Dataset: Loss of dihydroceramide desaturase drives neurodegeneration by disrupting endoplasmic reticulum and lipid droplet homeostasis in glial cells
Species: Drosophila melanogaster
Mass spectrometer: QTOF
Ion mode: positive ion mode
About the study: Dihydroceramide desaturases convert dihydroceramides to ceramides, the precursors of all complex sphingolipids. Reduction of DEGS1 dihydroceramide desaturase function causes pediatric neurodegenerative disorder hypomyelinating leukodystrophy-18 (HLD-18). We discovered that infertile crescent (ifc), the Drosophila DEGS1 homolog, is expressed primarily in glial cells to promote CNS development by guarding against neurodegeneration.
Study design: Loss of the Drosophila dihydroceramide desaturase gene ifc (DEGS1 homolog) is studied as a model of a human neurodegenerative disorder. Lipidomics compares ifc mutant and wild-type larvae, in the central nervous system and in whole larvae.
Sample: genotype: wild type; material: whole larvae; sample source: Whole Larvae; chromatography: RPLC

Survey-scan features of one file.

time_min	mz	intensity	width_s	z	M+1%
5.05	296.294	1.6e3	6	1	33
5.05	360.363	1.4e3	8	-	-
5.05	332.964	1.8e3	5	-	-
5.07	372.348	3.5e3	6	1	24
5.10	272.259	3.3e3	5	-	-
5.10	610.809	1.6e3	235	-	-
5.10	454.293	5.5e3	6	1	25
5.16	504.361	1.6e3	4	-	-
5.17	485.352	1.4e3	7	-	-
5.20	694.284	1.3e3	6	-	-
5.22	518.322	4.4e3	6	1	26
5.22	408.322	1.5e3	6	-	-
5.25	458.348	9.6e3	7	1	31
5.25	463.304	1.5e3	7	-	-
5.26	328.321	8.9e3	7	1	24
5.26	184.073	1.8e3	9	-	-
5.30	367.284	2.2e3	7	1	33
5.33	414.322	7.1e3	7	-	-
5.33	736.520	1.4e3	11	-	-
5.35	415.325	1.9e3	7	-	-
5.36	419.277	1.8e3	6	1	41
5.42	370.295	2.8e3	7	1	30
5.43	399.394	1.4e3	15	-	-
5.44	692.493	1.7e3	12	1	44
5.45	314.271	1.8e3	4	-	-
5.46	123.090	1.7e3	30	-	-
5.47	398.366	1.5e3	5	-	-
5.49	495.320	1.4e3	5	-	-
5.50	476.276	4.3e3	6	1	29
5.50	228.232	2.3e3	9	-	-
5.50	399.392	1.5e3	18	-	-
5.50	674.217	1.4e3	6	1	33
5.52	652.237	2.6e3	6	1	40
5.53	414.358	9.5e3	11	1	33
5.53	313.274	2.2e3	7	-	-
5.53	732.546	1.5e3	5	1	31
5.54	648.467	1.7e3	10	-	-
5.54	340.294	1.8e3	10	-	-
5.57	339.290	3.3e3	5	-	-
5.57	129.102	1.4e3	19	-	-
5.58	368.352	1.4e3	6	-	-
5.59	225.209	3.5e3	164	-	-
5.59	155.129	3.6e3	405	-	-
5.59	502.294	1.8e3	4	-	-
5.61	688.520	1.5e3	6	-	-
5.62	298.274	2.1e3	6	-	-
5.67	544.338	2.2e3	6	1	34
5.69	439.213	1.5e3	119	-	-
5.72	496.420	2.1e3	7	1	39
5.72	487.319	1.4e3	5	1	38
5.73	360.363	3.0e3	6	-	-
5.73	509.302	1.7e3	6	1	33
5.74	644.494	1.4e3	6	1	50
5.75	236.903	1.5e3	18	-	-
5.76	453.228	1.8e3	28	-	-
5.77	540.447	1.7e3	7	1	39
5.77	240.229	1.5e3	35	-	-
5.79	584.473	1.5e3	6	1	38
5.79	286.310	1.5e3	15	-	-
5.80	274.156	1.4e3	21	-	-
5.82	227.207	1.5e3	37	-	-
5.83	600.468	2.0e3	6	1	38
5.83	502.316	1.5e3	9	1	41
5.85	266.244	2.5e3	28	-	-
5.89	414.358	6.8e3	7	1	26
5.89	241.222	3.0e3	34	-	-
5.92	556.442	2.7e3	6	1	29
5.94	386.290	7.7e3	6	1	31
5.94	439.389	4.3e3	7	1	29
5.94	397.379	2.3e3	277	-	-
5.94	424.246	2.0e3	5	-	-
5.95	510.355	1.8e3	11	-	-
5.96	408.272	4.7e3	6	1	31
5.97	339.290	1.5e3	7	-	-
5.98	678.252	2.2e3	6	1	38
6.02	512.416	2.4e3	7	1	35
6.03	254.247	2.0e3	5	1	21
6.03	149.096	5.9e3	5	1	14
6.03	91.054	4.0e3	5	-	-
6.03	614.391	3.6e3	5	1	35
6.03	84.960	3.4e3	198	-	-
6.03	104.062	1.7e3	4	-	-
6.04	625.396	3.0e3	6	1	41
6.04	528.313	1.7e3	6	-	-
6.04	351.180	1.4e3	6	-	-
6.05	133.101	7.9e3	6	1	15
6.05	171.102	5.5e3	6	1	12
6.05	127.073	4.5e3	72	1	14
6.05	153.092	1.7e3	5	-	-
6.06	605.333	1.5e3	6	1	40
6.06	319.190	1.4e3	6	-	-
6.07	113.080	1.4e3	44	-	-
6.15	468.390	2.8e3	7	1	28
6.18	369.257	2.7e3	14	-	-
6.19	266.244	2.6e3	13	-	-
6.22	439.213	1.6e3	15	-	-
6.25	240.229	1.8e3	13	-	-
6.25	453.229	1.8e3	13	-	-
6.26	424.363	3.0e3	6	1	28
6.30	792.784	1.6e3	181	-	-
